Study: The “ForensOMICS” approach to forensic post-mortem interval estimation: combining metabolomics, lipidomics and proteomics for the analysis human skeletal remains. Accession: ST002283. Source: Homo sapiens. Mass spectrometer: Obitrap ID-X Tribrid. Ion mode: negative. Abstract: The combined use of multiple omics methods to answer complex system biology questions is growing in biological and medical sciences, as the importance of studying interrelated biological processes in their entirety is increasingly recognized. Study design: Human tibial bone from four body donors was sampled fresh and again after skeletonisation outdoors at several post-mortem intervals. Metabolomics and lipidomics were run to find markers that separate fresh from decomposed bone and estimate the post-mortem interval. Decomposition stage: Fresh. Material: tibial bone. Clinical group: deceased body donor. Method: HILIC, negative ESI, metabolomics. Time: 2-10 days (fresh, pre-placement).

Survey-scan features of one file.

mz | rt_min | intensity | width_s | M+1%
532.864 | 7.17 | 3.1e4 | 10 | -
722.511 | 7.18 | 1.2e5 | 5 | 57
445.258 | 7.18 | 1.1e5 | 55 | -
733.559 | 7.18 | 9.0e4 | 6 | 43
510.879 | 7.18 | 8.9e4 | 26 | -
786.562 | 7.18 | 8.8e4 | 5 | 51
617.508 | 7.18 | 8.5e4 | 4 | 42
374.905 | 7.18 | 7.9e4 | 33 | -
561.302 | 7.18 | 7.4e4 | 8 | 46
572.850 | 7.18 | 6.5e4 | 15 | -
781.565 | 7.18 | 5.9e4 | 3 | 42
586.324 | 7.18 | 5.5e4 | 3 | -
718.852 | 7.18 | 5.3e4 | 13 | -
633.341 | 7.18 | 5.1e4 | 47 | 53
615.493 | 7.18 | 4.5e4 | 4 | -
612.389 | 7.18 | 4.4e4 | 12 | 44
812.577 | 7.18 | 4.4e4 | 6 | -
838.594 | 7.18 | 4.2e4 | 5 | -
572.341 | 7.18 | 3.9e4 | 11 | -
845.644 | 7.18 | 3.8e4 | 6 | -
491.248 | 7.18 | 3.8e4 | 7 | -
607.324 | 7.18 | 3.3e4 | 31 | -
714.841 | 7.18 | 3.3e4 | 8 | -
512.175 | 7.18 | 3.3e4 | 9 | -
583.321 | 7.18 | 3.0e4 | 9 | -
504.863 | 7.19 | 6.4e4 | 21 | -
650.367 | 7.19 | 5.8e4 | 58 | 58
436.875 | 7.19 | 5.6e4 | 34 | -
755.543 | 7.19 | 4.1e4 | 9 | 57
724.869 | 7.19 | 3.2e4 | 19 | -
692.853 | 7.19 | 3.2e4 | 13 | -
536.882 | 7.19 | 3.0e4 | 16 | -
772.374 | 7.22 | 1.4e5 | 12 | 57
726.384 | 7.23 | 9.7e4 | 31 | -
730.327 | 7.23 | 7.6e4 | 11 | 61
797.397 | 7.23 | 3.7e4 | 13 | -
439.352 | 7.24 | 4.8e4 | 6 | 30
905.656 | 7.24 | 4.1e4 | 5 | 48
535.399 | 7.24 | 3.8e4 | 3 | -
888.620 | 7.25 | 8.8e4 | 5 | 55
748.526 | 7.25 | 6.6e4 | 6 | 62
581.470 | 7.25 | 3.3e4 | 6 | -
602.413 | 7.25 | 3.1e4 | 5 | -
607.503 | 7.25 | 1.4e5 | 4 | 44
552.388 | 7.25 | 4.3e4 | 7 | 54
604.411 | 7.25 | 3.8e4 | 6 | -
522.486 | 7.25 | 3.8e4 | 4 | -
634.469 | 7.25 | 3.3e4 | 7 | -
649.371 | 7.27 | 7.7e4 | 16 | -
525.369 | 7.27 | 6.7e4 | 7 | 42
662.501 | 7.27 | 3.8e4 | 4 | 63
680.474 | 7.27 | 3.6e4 | 5 | -
571.501 | 7.28 | 4.8e4 | 6 | -
627.446 | 7.28 | 4.1e4 | 6 | -
758.574 | 7.28 | 3.7e4 | 6 | -
552.497 | 7.29 | 1.1e5 | 5 | -
755.351 | 7.29 | 4.0e4 | 12 | -
666.490 | 7.30 | 1.5e5 | 5 | 43
637.514 | 7.30 | 7.6e4 | 4 | 41
862.605 | 7.30 | 4.6e4 | 5 | 61
831.579 | 7.31 | 4.7e4 | 5 | 53
937.608 | 7.31 | 4.0e4 | 5 | 58
439.281 | 7.32 | 8.4e4 | 29 | -
605.334 | 7.32 | 5.8e4 | 15 | -
844.413 | 7.32 | 5.1e4 | 14 | -
877.550 | 7.32 | 4.6e4 | 14 | 67
553.500 | 7.32 | 4.4e4 | 6 | -
920.708 | 7.33 | 3.8e4 | 32 | -
561.486 | 7.35 | 7.3e4 | 6 | 33
719.543 | 7.35 | 5.2e4 | 4 | 36
484.328 | 7.35 | 4.4e4 | 14 | -
920.598 | 7.35 | 4.1e4 | 5 | -
788.579 | 7.35 | 3.4e4 | 5 | -
1031.608 | 7.35 | 3.0e4 | 5 | 67
840.469 | 7.35 | 3.0e4 | 31 | 70
963.621 | 7.37 | 1.4e5 | 8 | 56
934.643 | 7.38 | 1.3e5 | 5 | 57
582.508 | 7.38 | 1.1e5 | 8 | -
584.479 | 7.38 | 9.4e4 | 5 | -
783.574 | 7.38 | 7.4e4 | 14 | -
768.528 | 7.38 | 6.3e4 | 5 | -
982.518 | 7.38 | 6.0e4 | 5 | 51
611.498 | 7.38 | 5.6e4 | 6 | 47
565.443 | 7.38 | 5.0e4 | 5 | 46
759.575 | 7.38 | 4.8e4 | 8 | 78
709.559 | 7.38 | 4.6e4 | 5 | 27
572.479 | 7.38 | 4.5e4 | 6 | -
708.484 | 7.38 | 4.2e4 | 5 | -
477.342 | 7.38 | 3.8e4 | 30 | -
987.709 | 7.38 | 3.8e4 | 12 | 70
721.559 | 7.38 | 3.8e4 | 6 | -
561.346 | 7.38 | 3.6e4 | 8 | -
831.561 | 7.38 | 3.6e4 | 5 | 61
440.284 | 7.38 | 3.4e4 | 12 | -
886.459 | 7.38 | 3.0e4 | 14 | -
873.607 | 7.39 | 4.3e4 | 16 | -
908.512 | 7.39 | 4.1e4 | 3 | -
933.573 | 7.39 | 4.0e4 | 6 | 53
914.531 | 7.40 | 1.2e5 | 5 | 43
517.298 | 7.41 | 7.6e4 | 26 | -
799.427 | 7.41 | 3.8e4 | 6 | -
945.698 | 7.41 | 3.1e4 | 9 | -
739.534 | 7.42 | 3.0e4 | 24 | 57
535.383 | 7.43 | 5.9e4 | 21 | -
736.579 | 7.43 | 5.6e4 | 7 | -
1183.516 | 7.43 | 4.1e4 | 7 | -
969.525 | 7.44 | 7.3e4 | 5 | -
1109.512 | 7.44 | 6.6e4 | 7 | -
860.568 | 7.44 | 5.6e4 | 5 | 55
1047.542 | 7.45 | 1.4e5 | 7 | 49
889.574 | 7.45 | 3.1e4 | 5 | 58
928.556 | 7.45 | 3.0e4 | 6 | -
833.552 | 7.46 | 1.6e5 | 5 | 43
973.537 | 7.46 | 1.3e5 | 6 | 53
827.558 | 7.46 | 1.1e5 | 5 | 51
901.539 | 7.46 | 1.0e5 | 6 | 54
792.584 | 7.46 | 7.3e4 | 5 | 52
1177.499 | 7.46 | 5.2e4 | 6 | 55
463.326 | 7.46 | 4.6e4 | 46 | -
1037.513 | 7.46 | 4.5e4 | 7 | 62
872.559 | 7.47 | 1.5e5 | 6 | 49
1041.525 | 7.47 | 9.5e4 | 6 | 49
1115.530 | 7.47 | 6.6e4 | 6 | 65
940.547 | 7.47 | 5.9e4 | 5 | 49
895.545 | 7.47 | 4.4e4 | 6 | -
970.530 | 7.47 | 4.0e4 | 7 | 85
917.524 | 7.47 | 3.5e4 | 7 | 75
1008.533 | 7.47 | 3.3e4 | 8 | -
854.587 | 7.48 | 7.6e4 | 6 | 50
769.527 | 7.48 | 3.7e4 | 8 | -
1110.516 | 7.48 | 3.3e4 | 6 | -
781.737 | 7.48 | 3.1e4 | 4 | -
1105.501 | 7.49 | 3.1e4 | 5 | -
377.242 | 7.51 | 3.4e4 | 12 | -
536.389 | 7.51 | 3.2e4 | 11 | -
687.542 | 7.52 | 5.4e4 | 6 | 64
673.391 | 7.52 | 3.2e4 | 14 | 68
895.612 | 7.54 | 7.1e4 | 7 | 59
709.558 | 7.54 | 6.7e4 | 5 | 61
937.583 | 7.54 | 6.5e4 | 6 | 47
1005.570 | 7.55 | 3.7e4 | 5 | -
869.596 | 7.56 | 1.6e5 | 6 | 52
707.544 | 7.56 | 1.3e5 | 6 | 41
421.278 | 7.56 | 3.1e4 | 28 | -
605.334 | 7.56 | 4.7e4 | 13 | -
892.615 | 7.56 | 4.3e4 | 6 | 73
963.598 | 7.56 | 3.5e4 | 4 | 62
776.956 | 7.57 | 1.3e5 | 5 | 90
1019.609 | 7.57 | 5.7e4 | 6 | -
977.637 | 7.59 | 1.4e5 | 6 | 52
810.950 | 7.59 | 4.1e4 | 8 | 116
1090.238 | 7.59 | 6.5e4 | 5 | -
570.508 | 7.59 | 6.4e4 | 5 | 46
1089.237 | 7.59 | 5.8e4 | 5 | -
1116.257 | 7.59 | 5.2e4 | 4 | -
543.439 | 7.59 | 4.3e4 | 10 | -
1091.237 | 7.60 | 8.0e4 | 5 | 74
1117.257 | 7.60 | 5.8e4 | 5 | 83
681.505 | 7.60 | 4.0e4 | 10 | 62
710.362 | 7.60 | 3.0e4 | 8 | -
921.627 | 7.61 | 9.3e4 | 9 | 51
441.279 | 7.61 | 3.8e4 | 28 | -
722.406 | 7.61 | 3.8e4 | 17 | -
803.561 | 7.61 | 3.5e4 | 5 | -
797.397 | 7.62 | 4.5e4 | 7 | -
631.345 | 7.62 | 3.9e4 | 16 | -
845.414 | 7.62 | 3.6e4 | 14 | -
716.520 | 7.62 | 3.5e4 | 5 | -
801.545 | 7.62 | 3.1e4 | 4 | -
512.876 | 7.62 | 3.0e4 | 12 | -
766.536 | 7.63 | 7.2e4 | 4 | 41
709.360 | 7.63 | 4.2e4 | 8 | -
721.410 | 7.63 | 4.1e4 | 25 | -
919.597 | 7.63 | 3.8e4 | 8 | -
989.614 | 7.63 | 3.4e4 | 5 | -
966.559 | 7.63 | 3.2e4 | 8 | -
774.375 | 7.63 | 3.1e4 | 12 | -
898.574 | 7.64 | 6.9e4 | 6 | 40
829.577 | 7.64 | 6.4e4 | 5 | -
646.853 | 7.64 | 5.5e4 | 8 | -
772.374 | 7.65 | 7.6e4 | 14 | -
844.412 | 7.65 | 5.1e4 | 13 | -
807.593 | 7.65 | 4.4e4 | 4 | -
601.524 | 7.66 | 5.1e4 | 3 | -
877.550 | 7.66 | 4.0e4 | 11 | -
751.407 | 7.66 | 3.8e4 | 31 | 73
590.489 | 7.67 | 8.4e4 | 4 | -
591.493 | 7.67 | 5.9e4 | 3 | -
847.603 | 7.67 | 5.6e4 | 6 | 44
556.484 | 7.67 | 5.4e4 | 3 | -
865.581 | 7.67 | 4.9e4 | 5 | -
570.464 | 7.67 | 4.7e4 | 3 | -
617.508 | 7.67 | 3.9e4 | 2 | -
971.714 | 7.67 | 3.8e4 | 17 | 60
784.578 | 7.67 | 3.6e4 | 20 | -
714.495 | 7.67 | 3.2e4 | 3 | -
580.492 | 7.68 | 1.4e5 | 6 | 42
597.484 | 7.68 | 3.0e4 | 3 | -
700.492 | 7.71 | 1.4e5 | 6 | -
640.466 | 7.71 | 1.3e5 | 6 | 35
714.413 | 7.71 | 3.9e4 | 3 | -
666.467 | 7.71 | 3.4e4 | 5 | -
712.465 | 7.72 | 1.6e5 | 6 | 54
690.532 | 7.72 | 9.1e4 | 7 | -
773.593 | 7.72 | 8.8e4 | 8 | 37
608.503 | 7.72 | 8.6e4 | 4 | -
718.853 | 7.72 | 6.4e4 | 27 | -
583.580 | 7.72 | 6.1e4 | 5 | -
624.522 | 7.72 | 3.0e4 | 5 | -
586.500 | 7.73 | 1.4e5 | 5 | -
583.336 | 7.73 | 7.5e4 | 5 | -
579.548 | 7.73 | 6.5e4 | 5 | -
1081.999 | 7.73 | 4.4e4 | 3 | -
610.503 | 7.73 | 4.3e4 | 7 | -
830.685 | 7.74 | 1.6e5 | 5 | 50
520.908 | 7.74 | 1.6e5 | 48 | -
718.482 | 7.74 | 1.6e5 | 6 | 51
724.439 | 7.74 | 4.2e4 | 7 | -
807.425 | 7.74 | 4.1e4 | 9 | -
526.866 | 7.74 | 4.0e4 | 6 | -
588.835 | 7.74 | 3.6e4 | 22 | -
780.823 | 7.74 | 3.3e4 | 14 | -
487.377 | 7.74 | 3.1e4 | 17 | -
578.554 | 7.75 | 1.6e5 | 5 | -
587.517 | 7.75 | 7.2e4 | 5 | -
708.453 | 7.75 | 6.7e4 | 6 | -
712.836 | 7.75 | 5.8e4 | 29 | -
612.518 | 7.75 | 5.3e4 | 5 | -
642.466 | 7.75 | 4.1e4 | 6 | -
724.869 | 7.75 | 3.8e4 | 15 | -
620.535 | 7.75 | 3.1e4 | 6 | -
913.585 | 7.76 | 1.1e5 | 6 | -
572.427 | 7.76 | 7.8e4 | 7 | -
701.493 | 7.76 | 6.1e4 | 5 | -
370.159 | 7.76 | 4.3e4 | 17 | -
690.389 | 7.76 | 3.9e4 | 10 | -
570.509 | 7.76 | 3.4e4 | 5 | -
520.848 | 7.77 | 5.3e4 | 5 | -
717.582 | 7.77 | 4.9e4 | 3 | -
975.555 | 7.77 | 3.6e4 | 4 | -
865.586 | 7.77 | 3.1e4 | 10 | -
767.580 | 7.78 | 7.6e4 | 3 | -
769.580 | 7.78 | 3.5e4 | 3 | -
907.567 | 7.78 | 3.3e4 | 5 | 90
981.571 | 7.79 | 5.6e4 | 6 | -
679.494 | 7.79 | 3.8e4 | 5 | -
914.588 | 7.80 | 5.4e4 | 6 | -
762.455 | 7.80 | 5.0e4 | 26 | -
971.713 | 7.80 | 3.6e4 | 7 | -
855.593 | 7.80 | 6.6e4 | 4 | 49
1136.004 | 7.80 | 5.1e4 | 3 | 86
390.889 | 7.80 | 4.2e4 | 18 | -
727.387 | 7.80 | 3.9e4 | 11 | -
797.591 | 7.80 | 3.9e4 | 8 | -
739.535 | 7.80 | 3.3e4 | 6 | -
873.667 | 7.81 | 1.6e5 | 5 | 51
742.537 | 7.81 | 4.8e4 | 5 | -
440.284 | 7.81 | 3.1e4 | 4 | -
730.581 | 7.81 | 3.0e4 | 4 | -
529.424 | 7.82 | 6.0e4 | 4 | -
833.611 | 7.82 | 4.6e4 | 6 | -
730.327 | 7.82 | 4.2e4 | 10 | -
759.575 | 7.82 | 3.2e4 | 12 | 61
887.461 | 7.82 | 3.2e4 | 7 | -
647.534 | 7.83 | 7.4e4 | 6 | 53
873.608 | 7.83 | 5.3e4 | 7 | 60
792.572 | 7.83 | 3.5e4 | 4 | 55
941.654 | 7.83 | 3.3e4 | 5 | -
376.902 | 7.83 | 3.1e4 | 31 | -
483.326 | 7.84 | 1.1e5 | 10 | 41
605.334 | 7.84 | 4.7e4 | 7 | -
411.268 | 7.84 | 3.3e4 | 10 | -
488.891 | 7.84 | 3.1e4 | 9 | -
482.331 | 7.85 | 1.0e5 | 10 | -
835.612 | 7.85 | 8.9e4 | 32 | -
708.612 | 7.85 | 8.6e4 | 6 | 40
795.592 | 7.85 | 7.1e4 | 9 | -
830.547 | 7.85 | 5.1e4 | 4 | -
631.345 | 7.85 | 4.7e4 | 9 | 42
673.391 | 7.85 | 4.1e4 | 10 | -
808.623 | 7.85 | 3.1e4 | 8 | -
847.652 | 7.86 | 1.0e5 | 6 | 63
753.544 | 7.86 | 7.9e4 | 8 | -
879.660 | 7.86 | 7.2e4 | 10 | -
829.641 | 7.86 | 7.1e4 | 6 | 56
578.866 | 7.86 | 6.5e4 | 47 | -
831.558 | 7.86 | 6.0e4 | 7 | -
844.413 | 7.86 | 5.0e4 | 8 | -
877.550 | 7.86 | 4.9e4 | 7 | 72
845.415 | 7.86 | 4.8e4 | 8 | -
920.707 | 7.86 | 4.6e4 | 7 | -
698.583 | 7.86 | 4.5e4 | 5 | 51
920.598 | 7.86 | 4.1e4 | 6 | -
445.220 | 7.86 | 4.0e4 | 5 | -
919.597 | 7.86 | 3.9e4 | 9 | -
755.544 | 7.86 | 3.9e4 | 7 | 49
606.321 | 7.86 | 3.6e4 | 10 | -
840.470 | 7.86 | 3.4e4 | 7 | 64
421.278 | 7.86 | 3.2e4 | 7 | -
780.563 | 7.86 | 3.0e4 | 7 | -
439.281 | 7.87 | 8.0e4 | 9 | -
563.502 | 7.87 | 4.8e4 | 5 | 49
649.370 | 7.87 | 4.7e4 | 10 | -
797.398 | 7.87 | 4.1e4 | 7 | -
491.315 | 7.87 | 3.3e4 | 21 | -
857.597 | 7.88 | 7.7e4 | 5 | 52
773.376 | 7.88 | 4.6e4 | 9 | -
609.434 | 7.88 | 4.5e4 | 4 | -
597.427 | 7.88 | 3.9e4 | 3 | -
441.279 | 7.88 | 3.6e4 | 8 | -
799.426 | 7.88 | 3.4e4 | 9 | -
506.860 | 7.88 | 3.1e4 | 27 | -
607.456 | 7.89 | 7.3e4 | 4 | -
709.361 | 7.89 | 5.9e4 | 11 | -
651.473 | 7.89 | 5.3e4 | 5 | 47
676.391 | 7.89 | 3.6e4 | 10 | -
444.889 | 7.89 | 3.4e4 | 11 | -
788.578 | 7.90 | 1.4e5 | 6 | -
650.865 | 7.90 | 9.5e4 | 47 | -
634.539 | 7.90 | 3.2e4 | 13 | -
925.585 | 7.90 | 3.1e4 | 5 | 65
735.575 | 7.91 | 1.2e5 | 5 | 65
906.630 | 7.92 | 5.7e4 | 5 | 72
640.435 | 7.92 | 3.6e4 | 6 | 41
623.450 | 7.94 | 1.4e5 | 10 | -
803.625 | 7.94 | 4.1e4 | 8 | 58
909.628 | 7.95 | 5.1e4 | 5 | 53
531.440 | 7.95 | 4.7e4 | 6 | 36
989.725 | 7.96 | 1.5e5 | 14 | 62
1127.709 | 7.96 | 3.0e4 | 5 | 70
445.258 | 7.97 | 1.1e5 | 31 | -
572.850 | 7.97 | 7.0e4 | 31 | -
412.121 | 7.97 | 6.7e4 | 32 | -
832.564 | 7.97 | 6.1e4 | 6 | 52
640.837 | 7.97 | 5.0e4 | 30 | -
637.321 | 7.97 | 3.4e4 | 35 | 50
359.261 | 7.97 | 3.3e4 | 12 | -
714.841 | 7.97 | 3.1e4 | 29 | -
374.905 | 7.98 | 8.5e4 | 34 | -
1124.726 | 7.98 | 5.1e4 | 5 | 55
1176.757 | 8.00 | 5.8e4 | 7 | 75
786.839 | 8.00 | 4.3e4 | 32 | -
598.530 | 8.00 | 3.5e4 | 2 | -
586.495 | 8.01 | 1.5e5 | 6 | 44
815.625 | 8.01 | 1.1e5 | 6 | 52
613.513 | 8.01 | 7.2e4 | 5 | 60
858.578 | 8.01 | 4.6e4 | 8 | 70
963.709 | 8.01 | 9.6e4 | 19 | 64
597.427 | 8.01 | 8.4e4 | 6 | 51
471.382 | 8.01 | 6.0e4 | 5 | 31
890.636 | 8.02 | 6.8e4 | 5 | 44
618.444 | 8.02 | 3.9e4 | 5 | -
855.656 | 8.02 | 3.8e4 | 6 | 54
711.503 | 8.02 | 3.6e4 | 5 | -
721.434 | 8.02 | 3.6e4 | 3 | 65
624.451 | 8.03 | 7.5e4 | 11 | 35
1114.019 | 8.03 | 6.1e4 | 4 | 86
538.517 | 8.03 | 6.0e4 | 5 | -
620.442 | 8.03 | 5.3e4 | 6 | 35
650.501 | 8.03 | 5.1e4 | 6 | -
597.501 | 8.03 | 3.7e4 | 5 | -
720.498 | 8.03 | 3.6e4 | 4 | -
921.701 | 8.04 | 8.4e4 | 10 | 64
696.505 | 8.04 | 7.2e4 | 5 | 36
678.532 | 8.04 | 5.1e4 | 5 | 48
750.592 | 8.04 | 4.9e4 | 9 | -
377.242 | 8.04 | 3.0e4 | 8 | -
891.677 | 8.05 | 4.7e4 | 5 | -
674.511 | 8.05 | 3.0e4 | 3 | -
571.495 | 8.06 | 1.2e5 | 5 | 40
735.575 | 8.06 | 9.9e4 | 5 | 46
598.513 | 8.06 | 7.5e4 | 5 | -
772.374 | 8.06 | 7.5e4 | 17 | -
695.501 | 8.06 | 6.8e4 | 5 | -
1150.742 | 8.06 | 4.6e4 | 5 | 66
629.553 | 8.06 | 3.6e4 | 6 | -
654.565 | 8.06 | 3.0e4 | 8 | -
705.437 | 8.07 | 1.6e5 | 5 | 61
750.541 | 8.07 | 1.5e5 | 5 | 49
755.350 | 8.07 | 4.1e4 | 16 | -
377.299 | 8.07 | 3.6e4 | 113 | -
491.399 | 8.07 | 3.6e4 | 5 | -
484.328 | 8.08 | 4.1e4 | 18 | -
947.714 | 8.09 | 1.5e5 | 12 | 62
628.550 | 8.09 | 6.1e4 | 7 | -
700.526 | 8.10 | 1.3e5 | 6 | 48
761.590 | 8.10 | 1.3e5 | 6 | 53
749.590 | 8.11 | 7.2e4 | 5 | -
488.321 | 8.11 | 3.9e4 | 12 | -
877.550 | 8.12 | 5.4e4 | 15 | -
919.596 | 8.12 | 4.8e4 | 17 | -
583.511 | 8.12 | 3.3e4 | 6 | -
937.692 | 8.12 | 3.2e4 | 24 | -
740.601 | 8.13 | 6.1e4 | 4 | 41
991.649 | 8.13 | 5.9e4 | 8 | -
611.542 | 8.13 | 4.8e4 | 12 | -
572.478 | 8.13 | 4.7e4 | 5 | -
545.313 | 8.13 | 4.3e4 | 35 | -
1190.275 | 8.13 | 3.5e4 | 5 | 111
1163.256 | 8.14 | 5.8e4 | 4 | 105
